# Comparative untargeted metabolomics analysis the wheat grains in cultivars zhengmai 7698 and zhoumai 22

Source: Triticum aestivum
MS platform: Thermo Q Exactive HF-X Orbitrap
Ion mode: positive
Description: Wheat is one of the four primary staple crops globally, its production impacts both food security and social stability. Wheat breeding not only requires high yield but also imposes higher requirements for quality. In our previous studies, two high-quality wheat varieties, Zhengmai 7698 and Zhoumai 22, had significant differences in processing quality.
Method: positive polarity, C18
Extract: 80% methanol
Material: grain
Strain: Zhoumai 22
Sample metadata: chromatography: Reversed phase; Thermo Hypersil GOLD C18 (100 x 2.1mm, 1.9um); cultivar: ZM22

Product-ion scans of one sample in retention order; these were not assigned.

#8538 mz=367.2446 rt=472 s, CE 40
56.964[66]; 110.979[45]; 128.989[42]; 317.179[419]; 318.182[50]; 335.189[999]; 336.192[96]; 349.206[87]; 353.199[193]; 367.244[332]

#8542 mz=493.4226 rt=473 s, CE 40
90.977[738]; 213.809[46]; 213.845[185]; 213.884[121]; 220.934[254]; 288.922[661]; 300.963[69]; 357.179[76]; 375.182[107]; 425.158[354]; 426.162[51]; 443.165[84]; 461.293[43]; 493.421[999]

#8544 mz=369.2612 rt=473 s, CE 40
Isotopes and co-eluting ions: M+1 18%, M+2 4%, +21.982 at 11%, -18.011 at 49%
56.966[29]; 136.922[18]; 154.933[32]; 172.943[45]; 190.954[20]; 300.974[21]; 319.185[7]; 323.121[15]; 337.197[11]; 341.130[51]; 352.322[8]; 355.180[9]; 359.140[8]; 369.261[999]

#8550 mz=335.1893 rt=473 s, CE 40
56.966[166]; 84.960[71]; 94.027[90]; 97.968[58]; 110.976[161]; 128.986[67]; 195.099[211]; 206.115[999]; 207.100[187]; 247.130[174]; 300.974[50]; 317.178[595]; 318.182[60]; 321.210[191]

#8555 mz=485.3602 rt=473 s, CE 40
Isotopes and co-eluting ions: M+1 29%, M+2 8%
53.900[10]; 53.927[29]; 53.930[15]; 95.086[6]; 124.166[7]; 215.831[35]; 215.858[41]; 300.963[23]; 383.344[7]; 453.374[21]; 471.382[8]; 485.363[999]

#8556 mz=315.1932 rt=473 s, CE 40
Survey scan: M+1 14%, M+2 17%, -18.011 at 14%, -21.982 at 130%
62.982[19]; 84.960[38]; 158.927[9]; 215.793[9]; 215.809[33]; 215.836[45]; 232.929[17]; 256.159[18]; 282.906[22]; 284.154[25]; 285.029[14]; 300.963[22]; 301.061[50]; 315.193[999]

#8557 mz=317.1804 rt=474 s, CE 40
56.966[495]; 110.976[412]; 208.132[427]; 246.184[464]; 300.961[999]

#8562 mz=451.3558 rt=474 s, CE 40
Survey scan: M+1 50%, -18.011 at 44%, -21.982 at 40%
64.978[105]; 82.013[31]; 178.188[28]; 217.275[255]; 300.970[63]; 315.190[133]; 333.204[96]; 341.205[32]; 387.249[85]; 419.136[32]; 419.330[50]; 437.153[39]; 451.352[999]

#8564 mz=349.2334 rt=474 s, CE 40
56.964[107]; 110.974[94]; 128.986[57]; 317.178[526]; 318.182[50]; 335.189[999]; 336.192[93]; 349.236[62]

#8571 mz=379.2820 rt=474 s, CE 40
142.934[206]; 142.949[47]; 215.986[53]; 311.126[999]; 312.130[101]; 347.256[48]; 379.286[246]

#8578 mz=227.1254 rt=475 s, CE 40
90.977[999]; 158.964[184]; 227.123[236]

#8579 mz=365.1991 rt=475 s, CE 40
56.964[67]; 151.079[47]; 152.087[51]; 165.095[150]; 214.204[86]; 319.214[97]; 319.264[81]; 333.175[596]; 334.178[57]; 337.223[58]; 347.258[780]; 348.260[44]; 351.185[999]; 352.187[96]

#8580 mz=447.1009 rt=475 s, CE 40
90.975[60]; 142.939[275]; 311.126[999]; 379.114[219]

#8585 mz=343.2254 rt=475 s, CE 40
56.966[118]; 142.939[266]; 181.050[45]; 293.179[173]; 311.127[999]; 311.190[628]; 312.130[83]; 312.192[70]; 325.212[87]; 329.200[621]; 330.203[54]; 343.220[788]

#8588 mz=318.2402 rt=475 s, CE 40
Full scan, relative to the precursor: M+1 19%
208.131[25]; 246.181[15]; 300.972[10]; 301.214[190]; 318.238[999]

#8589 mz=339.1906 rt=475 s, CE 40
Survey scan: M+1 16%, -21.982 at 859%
300.945[8]; 300.988[6]; 339.191[999]

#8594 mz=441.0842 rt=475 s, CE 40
90.977[40]; 142.939[305]; 215.848[100]; 226.891[103]; 244.902[112]; 311.126[999]; 312.129[71]; 441.082[40]

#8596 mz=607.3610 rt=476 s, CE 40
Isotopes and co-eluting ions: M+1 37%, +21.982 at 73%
58.961[67]; 142.939[303]; 188.942[56]; 300.944[253]; 300.986[202]; 311.126[999]; 312.129[88]

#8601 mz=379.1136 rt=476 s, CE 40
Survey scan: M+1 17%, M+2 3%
142.939[250]; 311.126[999]; 312.130[59]

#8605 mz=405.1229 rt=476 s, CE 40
222.919[127]; 373.097[138]; 387.250[999]; 391.107[53]

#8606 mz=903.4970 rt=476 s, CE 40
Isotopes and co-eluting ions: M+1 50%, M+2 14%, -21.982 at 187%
124.937[51]; 268.980[57]; 286.990[999]; 300.973[46]; 305.000[47]; 461.206[83]; 903.496[463]

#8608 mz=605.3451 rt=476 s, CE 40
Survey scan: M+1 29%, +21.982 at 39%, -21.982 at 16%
142.939[273]; 166.835[63]; 224.861[65]; 300.968[228]; 304.020[63]; 311.126[999]; 317.208[639]; 437.137[66]; 450.323[67]; 556.529[67]

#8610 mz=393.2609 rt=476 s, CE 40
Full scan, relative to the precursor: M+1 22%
300.947[5]; 377.759[7]; 393.260[999]

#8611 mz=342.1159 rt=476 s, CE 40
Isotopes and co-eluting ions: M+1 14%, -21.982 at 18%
62.983[42]; 142.939[139]; 217.918[29]; 293.179[26]; 311.126[477]; 311.187[108]; 324.199[58]; 325.213[24]; 329.200[87]; 342.116[999]

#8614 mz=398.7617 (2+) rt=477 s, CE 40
56.966[170]; 86.097[550]; 125.000[176]; 163.015[206]; 215.255[136]; 313.205[122]; 317.179[101]; 319.194[678]; 320.197[99]; 321.210[335]; 337.205[531]; 339.220[472]; 478.328[999]; 479.332[153]

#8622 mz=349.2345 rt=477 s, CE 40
56.966[129]; 110.976[95]; 128.986[69]; 317.178[511]; 318.179[46]; 335.189[999]; 336.192[87]; 349.233[446]

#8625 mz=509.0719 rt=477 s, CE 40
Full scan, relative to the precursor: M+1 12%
90.977[84]; 142.939[321]; 214.109[154]; 226.892[46]; 244.903[54]; 311.126[999]; 441.084[362]; 509.072[95]

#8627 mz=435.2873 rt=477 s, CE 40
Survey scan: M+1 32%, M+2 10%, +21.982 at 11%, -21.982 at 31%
56.966[41]; 86.026[39]; 215.944[37]; 233.115[45]; 274.905[48]; 300.965[136]; 403.217[50]; 412.208[56]; 421.224[153]; 428.765[41]; 435.282[999]

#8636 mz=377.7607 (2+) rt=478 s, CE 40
55.055[41]; 56.966[86]; 57.071[871]; 71.086[481]; 85.102[280]; 98.976[80]; 111.044[359]; 158.996[50]; 214.530[161]; 283.195[73]; 309.203[53]; 336.221[44]; 354.232[53]; 377.761[999]

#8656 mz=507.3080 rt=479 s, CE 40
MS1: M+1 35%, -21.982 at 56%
80.948[9]; 90.977[7]; 120.157[7]; 174.852[6]; 216.163[34]; 216.190[30]; 260.707[6]; 300.974[14]; 507.306[999]
